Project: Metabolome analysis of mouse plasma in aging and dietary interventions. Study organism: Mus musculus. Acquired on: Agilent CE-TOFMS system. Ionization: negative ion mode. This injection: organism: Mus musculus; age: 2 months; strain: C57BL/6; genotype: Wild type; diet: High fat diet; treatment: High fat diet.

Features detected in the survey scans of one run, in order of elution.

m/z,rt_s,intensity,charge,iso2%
94.996,379,1.4e3,-,-
120.638,380,3.2e3,-,-
123.993,380,1.8e3,-,-
58.789,381,4.0e3,-,-
92.133,382,1.0e4,-,-
60.573,382,3.6e3,-,-
121.432,382,1.7e3,-,-
61.651,382,1.6e3,-,-
60.256,383,5.6e3,-,-
60.356,383,4.7e3,-,-
58.834,383,4.5e3,-,-
61.618,383,1.6e3,-,-
118.476,384,1.7e3,-,-
119.835,384,8.1e3,-,-
58.812,384,4.2e3,-,-
121.541,384,1.7e3,-,-
61.637,384,1.5e3,-,-
72.994,384,1.4e3,-,-
58.937,386,4.4e3,-,-
118.173,386,1.9e3,-,-
118.983,386,1.6e3,-,-
92.218,386,4.3e3,-,-
60.206,387,6.3e3,-,-
666.025,388,1.5e3,-,-
60.419,388,4.4e3,-,-
61.090,388,3.0e3,-,-
58.727,389,4.0e3,-,-
120.856,389,2.5e3,-,-
152.064,389,2.4e3,-,-
118.654,389,1.8e3,-,-
120.332,390,4.9e3,-,-
58.802,390,4.0e3,-,-
59.752,390,1.1e4,-,-
60.166,390,6.7e3,-,-
194.988,390,2.6e3,-,-
60.609,391,3.4e3,-,-
123.993,391,1.8e3,-,-
61.792,392,1.5e3,-,-
120.901,392,2.5e3,-,-
92.515,392,2.0e3,-,-
121.304,392,1.9e3,-,-
60.116,393,8.8e3,-,-
92.162,393,5.6e3,-,-
92.191,393,4.7e3,-,-
120.805,394,2.6e3,-,-
61.281,394,2.1e3,-,-
58.856,394,4.0e3,-,-
92.269,394,3.5e3,-,-
120.991,394,2.4e3,-,-
120.319,396,4.8e3,-,-
121.509,396,1.6e3,-,-
94.015,397,4.9e3,-,-
61.094,397,2.8e3,-,-
118.590,397,1.8e3,-,-
61.427,397,1.8e3,-,-
59.959,398,7.0e3,-,-
92.218,399,4.5e3,-,-
120.383,399,4.4e3,-,-
61.181,399,2.2e3,-,-
118.047,399,1.8e3,-,-
682.022,400,1.5e3,-,-
121.253,400,2.1e3,-,-
61.614,400,1.6e3,-,-
92.314,401,3.1e3,-,-
120.766,401,2.9e3,-,-
62.028,401,2.4e3,-,-
61.272,401,2.1e3,-,-
118.933,402,1.6e3,-,-
122.036,402,2.6e3,-,-
61.765,402,1.5e3,-,-
194.988,403,2.5e3,-,-
94.991,403,1.6e3,-,-
61.144,404,2.5e3,-,-
106.021,404,1.8e3,-,-
61.358,404,2.0e3,-,-
58.972,405,4.2e3,-,-
60.500,405,3.8e3,-,-
91.035,405,1.5e3,-,-
61.824,405,1.4e3,-,-
59.837,406,9.3e3,-,-
120.173,406,7.2e3,-,-
59.797,406,9.6e3,-,-
60.130,406,8.1e3,-,-
58.941,406,4.5e3,-,-
120.670,406,3.0e3,-,-
60.727,406,3.0e3,-,-
61.090,406,3.0e3,-,-
121.201,406,2.3e3,-,-
118.730,407,1.7e3,-,-
61.094,408,3.2e3,-,-
60.609,409,3.4e3,-,-
58.874,410,4.1e3,-,-
150.048,410,2.0e3,-,-
77.022,410,1.5e3,-,-
118.902,410,1.6e3,-,-
144.996,411,2.4e3,-,-
60.238,412,5.9e3,-,-
106.025,412,2.0e3,-,-
94.996,412,1.5e3,-,-
106.021,414,1.8e3,-,-
